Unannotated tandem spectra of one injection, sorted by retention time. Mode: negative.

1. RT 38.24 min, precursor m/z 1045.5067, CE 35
468.382 35
587.393 39
654.412 36
698.522 70
753.435 81
767.487 60
779.460 108
785.448 95
797.407 318
803.528 75
908.508 50
926.435 225
944.444 192
953.551 59
965.527 110
983.569 264
991.466 34
997.443 138
1001.593 384
1009.477 258
1015.447 144
1027.437 999

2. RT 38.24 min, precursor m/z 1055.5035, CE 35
471.334 35
539.375 34
619.367 219
663.444 36
747.405 164
765.468 162
809.248 92
897.398 50
941.435 88
959.413 46
975.426 32
976.515 164
993.490 912
994.471 129
1011.453 999
1020.715 38
1021.457 88
1037.357 527
1038.394 565

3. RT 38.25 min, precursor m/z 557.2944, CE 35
199.101 569
241.174 106
243.141 40
244.128 141
284.211 43
291.165 37
323.271 38
340.250 73
357.323 199
393.216 36
410.407 104
427.337 55
428.298 52
441.267 61
443.428 256
468.299 49
495.299 74
512.465 233
513.432 280
521.964 53
523.322 219
526.416 62
527.401 156
538.366 515
539.390 909
540.361 999
548.185 55

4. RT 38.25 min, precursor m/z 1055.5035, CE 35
373.223 31
471.160 38
521.683 35
540.571 47
584.397 58
619.407 151
620.487 171
637.469 34
638.461 63
654.895 36
748.501 120
765.466 51
766.381 100
809.446 50
810.335 67
880.402 44
898.541 46
909.110 36
942.574 62
960.508 61
976.530 57
977.471 215
978.653 61
993.656 305
994.478 985
995.494 148
1004.453 38
1011.581 245
1012.447 957
1020.440 51
1021.395 76
1022.544 73
1037.650 216
1038.489 999
1039.499 577
1040.798 33

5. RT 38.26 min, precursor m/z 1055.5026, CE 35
373.293 42
471.133 39
583.374 50
619.470 210
636.433 33
747.399 152
765.466 117
809.524 113
879.368 35
897.253 33
924.375 42
941.401 67
975.704 49
976.511 125
993.509 999
994.540 166
1011.465 791
1020.514 74
1021.466 113
1037.435 583
1038.429 528

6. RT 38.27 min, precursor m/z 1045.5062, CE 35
698.514 55
753.479 102
767.432 43
779.465 78
785.539 39
797.495 364
803.586 82
908.409 61
926.524 213
944.496 169
965.465 83
979.461 41
983.555 306
991.414 39
997.491 127
1001.489 382
1009.498 268
1015.656 100
1027.482 999

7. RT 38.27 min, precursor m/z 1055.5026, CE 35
539.562 32
619.273 56
620.397 228
636.527 43
637.365 31
638.325 43
747.478 69
748.522 124
765.109 32
766.316 80
784.458 53
809.617 36
810.490 77
828.119 36
942.519 50
959.484 39
960.509 32
975.664 31
976.491 45
977.498 185
989.403 50
993.801 294
994.509 979
995.536 159
1011.455 154
1012.497 999
1020.292 113
1021.417 94
1022.362 156
1026.186 64
1038.343 872
1039.423 648

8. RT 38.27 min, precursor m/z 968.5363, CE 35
738.520 31
791.469 60
803.600 30
821.450 47
908.589 116
920.537 68
938.543 999
950.433 635

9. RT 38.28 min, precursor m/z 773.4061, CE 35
468.209 40
512.159 36
658.472 55
711.347 69
729.530 55
737.323 135
743.459 36
755.309 999
756.139 37

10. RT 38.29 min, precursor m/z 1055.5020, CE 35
471.173 42
619.358 127
620.469 90
747.581 80
748.480 69
765.519 82
766.567 100
809.451 51
810.324 78
898.528 33
942.509 54
976.509 82
977.387 128
993.494 338
994.486 999
995.484 95
1011.501 306
1012.539 805
1020.556 56
1021.471 110
1022.419 109
1037.412 222
1038.408 723
1039.527 481

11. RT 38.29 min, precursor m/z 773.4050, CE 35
711.374 75
737.297 57
755.378 999

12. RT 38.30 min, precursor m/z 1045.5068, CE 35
587.367 49
654.373 32
698.482 68
753.406 64
767.481 46
779.343 75
785.413 43
797.447 457
803.404 107
815.627 57
926.486 215
944.480 101
965.511 93
983.545 168
997.484 170
1001.570 358
1009.581 283
1015.519 128
1027.474 999

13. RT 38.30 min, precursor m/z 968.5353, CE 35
738.527 34
791.497 55
821.481 47
851.470 34
908.631 111
920.644 70
938.582 999
950.472 698

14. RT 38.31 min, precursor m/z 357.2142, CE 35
226.094 999
323.230 59
340.338 265

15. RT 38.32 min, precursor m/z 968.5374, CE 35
738.450 35
791.548 62
821.522 44
851.379 30
908.680 72
920.616 61
938.533 999
950.472 909

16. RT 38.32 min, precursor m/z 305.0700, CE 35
225.141 999
226.082 194

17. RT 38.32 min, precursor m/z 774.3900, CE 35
711.372 33
712.471 33
738.491 209
755.423 629
756.414 999

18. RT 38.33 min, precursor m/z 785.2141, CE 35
258.235 31
265.228 53
341.307 37
424.278 41
442.344 39
501.279 192
538.277 64
551.467 44
556.329 145
584.508 34
723.421 54
740.448 74
741.578 101
748.632 34
749.397 131
754.490 36
766.438 530
767.422 999
775.422 31

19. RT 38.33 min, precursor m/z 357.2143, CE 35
129.937 33
226.051 999
323.241 47
340.212 259

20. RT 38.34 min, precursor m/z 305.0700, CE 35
225.089 999
226.072 260

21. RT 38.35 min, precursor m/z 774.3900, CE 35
512.294 37
711.395 45
712.461 41
737.787 36
738.519 152
755.425 615
756.421 999

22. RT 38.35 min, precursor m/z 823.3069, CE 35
546.405 33
595.256 58
621.369 31
675.637 35
676.445 91
693.635 48
694.495 359
707.314 45
708.507 51
760.431 67
761.453 54
778.506 190
779.487 146
786.380 65
787.424 62
791.528 57
792.575 58
793.632 89
800.783 33
801.456 32
804.393 796
805.384 999
806.469 41

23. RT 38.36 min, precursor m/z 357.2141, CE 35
226.086 999
323.222 80
340.229 233

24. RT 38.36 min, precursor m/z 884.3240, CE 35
305.134 251
541.534 49
565.270 48
578.343 62
593.460 43
594.614 44
611.430 93
737.469 44
755.067 40
822.387 66
835.319 69
839.605 71
840.541 168
841.994 35
848.330 76
849.408 36
853.503 121
854.594 46
857.527 42
865.443 999
866.482 778

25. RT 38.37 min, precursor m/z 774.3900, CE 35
512.245 37
711.395 33
738.448 168
755.397 664
756.371 999

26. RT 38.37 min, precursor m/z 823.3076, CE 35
595.374 58
622.313 46
676.369 78
693.447 43
694.438 372
707.435 36
760.572 47
761.508 69
775.670 36
777.742 34
778.485 208
779.495 154
783.202 31
786.346 67
787.418 53
790.232 36
791.775 52
792.621 80
793.543 94
804.446 999
805.420 995
806.227 51
813.522 63

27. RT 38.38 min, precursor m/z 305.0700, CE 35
96.880 600
225.123 999
226.087 336

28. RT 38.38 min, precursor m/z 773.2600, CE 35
711.503 58
737.373 44
755.274 999

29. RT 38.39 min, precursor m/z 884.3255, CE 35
305.208 62
593.417 64
611.417 38
691.455 37
839.482 62
840.552 62
848.519 32
865.411 999
866.388 500

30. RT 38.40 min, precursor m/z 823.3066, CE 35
546.372 40
595.371 77
622.110 47
676.533 66
694.496 362
707.446 37
708.452 54
760.380 57
761.459 30
778.460 211
779.408 168
786.478 51
787.458 63
792.323 85
793.476 63
801.162 55
804.429 999
805.395 966
806.342 57
813.692 51

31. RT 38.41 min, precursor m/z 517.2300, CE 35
153.098 259
161.024 132
190.957 81
205.076 711
223.113 278
365.272 152
372.200 41
385.182 999
472.732 55
473.417 38
486.382 53
487.283 98
498.306 184
499.120 241
507.600 252

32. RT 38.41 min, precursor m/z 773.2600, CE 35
468.244 56
711.405 59
737.431 49
754.627 200
755.490 999

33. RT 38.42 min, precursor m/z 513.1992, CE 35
257.070 47
291.114 318
495.202 999

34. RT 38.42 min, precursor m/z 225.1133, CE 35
135.053 322
146.973 546
151.055 52
163.107 363
165.054 866
181.051 999
207.103 692

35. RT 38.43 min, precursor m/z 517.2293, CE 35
153.100 226
161.034 91
191.120 85
205.064 750
223.084 263
232.764 40
365.281 145
385.246 999
472.388 36
473.372 43
487.387 72
498.336 185
499.354 156
507.563 131

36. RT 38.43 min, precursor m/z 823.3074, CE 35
466.478 45
595.520 52
605.246 36
623.436 33
632.457 30
665.006 31
676.303 77
677.453 68
694.364 429
695.554 131
709.575 36
762.487 47
779.432 154
780.558 97
782.573 39
787.346 47
788.276 40
789.484 117
793.421 129
794.478 104
801.556 46
805.425 999
806.392 781
807.484 81

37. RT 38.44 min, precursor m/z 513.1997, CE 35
257.084 59
291.207 294
407.215 37
495.225 999

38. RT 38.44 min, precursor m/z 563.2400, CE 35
237.248 84
239.887 85
260.151 63
261.729 110
282.291 63
315.158 47
349.298 90
378.306 177
380.266 161
389.385 98
396.185 95
397.301 140
398.317 207
414.420 79
430.290 253
431.333 486
432.500 128
433.381 67
447.064 320
459.207 166
489.201 52
501.351 242
517.280 174
518.166 210
519.342 678
527.090 84
528.305 106
529.395 66
532.700 245
533.442 274
544.329 999
545.327 821
546.533 121
547.547 66
548.277 86
554.306 545

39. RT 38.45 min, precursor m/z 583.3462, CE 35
539.421 999
565.456 52

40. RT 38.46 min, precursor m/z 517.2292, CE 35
148.857 30
153.074 219
160.977 107
191.094 55
205.190 751
223.084 328
233.004 33
365.257 76
385.300 999
472.302 64
486.271 59
487.468 66
498.267 216
499.335 122
507.651 79

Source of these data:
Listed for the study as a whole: food metagenome, blank sample
Mass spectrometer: LTQ-FT (Thermo Fisher Scientific)
This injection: organism: food metagenome; food: Natto
Dataset: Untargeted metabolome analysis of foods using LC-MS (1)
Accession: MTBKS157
